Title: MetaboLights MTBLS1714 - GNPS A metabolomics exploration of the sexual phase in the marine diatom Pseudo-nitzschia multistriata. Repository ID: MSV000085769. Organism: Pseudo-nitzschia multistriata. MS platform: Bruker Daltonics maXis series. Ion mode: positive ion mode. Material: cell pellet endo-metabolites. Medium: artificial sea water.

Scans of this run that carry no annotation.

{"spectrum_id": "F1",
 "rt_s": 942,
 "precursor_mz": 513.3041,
 "peaks": [[104.1077, 73], [184.0738, 163], [513.3047, 1000]]}

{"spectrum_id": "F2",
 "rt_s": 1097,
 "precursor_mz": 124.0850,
 "peaks": [[83.0604, 94], [122.0964, 261], [124.0869, 1000]]}

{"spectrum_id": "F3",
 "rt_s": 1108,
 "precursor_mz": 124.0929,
 "peaks": [[83.0604, 154], [122.0969, 1000]]}

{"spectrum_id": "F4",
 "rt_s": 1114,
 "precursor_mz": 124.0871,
 "peaks": [[122.0967, 247], [124.0872, 1000]]}

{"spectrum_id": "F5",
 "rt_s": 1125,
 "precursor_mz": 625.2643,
 "peaks": [[391.1902, 66], [405.2072, 199], [406.2121, 83], [407.2222, 114], [419.2209, 76], [420.2292, 98], [421.2397, 116], [449.1963, 76], [450.2039, 69], [451.2134, 208], [465.2276, 119], [466.2322, 72], [538.2565, 178], [539.2595, 67], [565.2427, 90], [581.2753, 66], [607.2546, 70], [625.2646, 1000]]}

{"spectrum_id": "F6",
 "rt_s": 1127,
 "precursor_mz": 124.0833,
 "peaks": [[83.0601, 55], [122.0963, 362], [124.0868, 1000]]}

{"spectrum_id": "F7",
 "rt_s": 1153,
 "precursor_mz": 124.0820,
 "peaks": [[83.0600, 202], [122.0965, 1000]]}

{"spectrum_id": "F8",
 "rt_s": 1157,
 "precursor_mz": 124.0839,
 "peaks": [[83.0604, 41], [106.0653, 33], [122.0962, 287], [124.0867, 1000]]}

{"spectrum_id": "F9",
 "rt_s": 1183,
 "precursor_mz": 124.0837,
 "peaks": [[79.0545, 31], [83.0599, 57], [122.0965, 325], [124.0869, 1000]]}

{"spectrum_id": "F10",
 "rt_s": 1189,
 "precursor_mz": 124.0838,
 "peaks": [[79.0539, 38], [83.0600, 57], [122.0963, 346], [124.0869, 1000]]}

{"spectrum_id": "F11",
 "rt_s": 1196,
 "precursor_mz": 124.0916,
 "peaks": [[83.0603, 137], [107.0726, 84], [122.0964, 1000]]}

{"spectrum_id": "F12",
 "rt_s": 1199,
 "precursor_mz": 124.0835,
 "peaks": [[83.0597, 50], [122.0963, 335], [124.0870, 1000]]}

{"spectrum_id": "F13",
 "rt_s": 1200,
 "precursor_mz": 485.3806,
 "peaks": [[485.3808, 1000]]}

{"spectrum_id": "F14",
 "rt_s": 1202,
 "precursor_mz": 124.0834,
 "peaks": [[83.0602, 50], [122.0963, 440], [124.0867, 1000]]}

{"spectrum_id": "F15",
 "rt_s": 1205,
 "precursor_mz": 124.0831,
 "peaks": [[77.0381, 30], [83.0600, 75], [122.0966, 380], [124.0869, 1000]]}

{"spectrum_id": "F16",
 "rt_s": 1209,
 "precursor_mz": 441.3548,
 "peaks": [[441.3546, 1000]]}

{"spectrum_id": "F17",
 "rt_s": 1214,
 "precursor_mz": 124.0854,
 "peaks": [[83.0604, 62], [106.0649, 25], [122.0964, 338], [124.0870, 1000]]}

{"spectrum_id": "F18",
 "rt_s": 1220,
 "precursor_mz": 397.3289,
 "peaks": [[397.3289, 1000]]}

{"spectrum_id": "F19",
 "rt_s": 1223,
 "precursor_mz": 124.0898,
 "peaks": [[83.0599, 55], [122.0965, 413], [124.0870, 1000]]}

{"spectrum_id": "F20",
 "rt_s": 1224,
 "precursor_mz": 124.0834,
 "peaks": [[77.0383, 39], [83.0604, 73], [122.0964, 354], [124.0869, 1000]]}

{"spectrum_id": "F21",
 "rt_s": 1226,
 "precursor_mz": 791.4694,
 "peaks": [[489.2451, 72], [563.4660, 22], [791.4698, 1000]]}

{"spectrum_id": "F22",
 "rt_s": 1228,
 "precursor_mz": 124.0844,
 "peaks": [[79.0542, 31], [82.0646, 32], [83.0600, 60], [122.0968, 306], [124.0869, 1000]]}

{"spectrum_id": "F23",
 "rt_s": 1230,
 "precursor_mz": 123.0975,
 "peaks": [[62.9293, 744], [77.0386, 887], [79.0538, 761], [83.0596, 961], [106.0648, 1000]]}

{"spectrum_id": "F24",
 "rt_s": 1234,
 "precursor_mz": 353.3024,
 "peaks": [[80.9473, 24], [353.3027, 1000]]}

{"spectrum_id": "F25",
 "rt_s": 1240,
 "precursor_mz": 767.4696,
 "peaks": [[90.9771, 77], [226.9514, 178], [362.9270, 53], [489.2459, 48], [767.4688, 1000]]}

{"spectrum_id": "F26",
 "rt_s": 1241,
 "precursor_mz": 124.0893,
 "peaks": [[79.0539, 48], [83.0600, 76], [106.0647, 59], [122.0961, 390], [124.0868, 1000]]}

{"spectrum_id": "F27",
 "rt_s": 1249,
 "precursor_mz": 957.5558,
 "peaks": [[655.3285, 49], [957.5523, 1000]]}

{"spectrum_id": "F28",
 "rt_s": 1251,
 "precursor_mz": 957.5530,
 "peaks": [[226.9519, 50], [957.5535, 1000]]}

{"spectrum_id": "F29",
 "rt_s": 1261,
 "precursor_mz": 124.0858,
 "peaks": [[82.0657, 25], [83.0602, 39], [106.0654, 27], [122.0964, 344], [124.0869, 1000]]}

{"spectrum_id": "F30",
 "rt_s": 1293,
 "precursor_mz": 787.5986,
 "peaks": [[242.9264, 55], [787.5994, 1000]]}
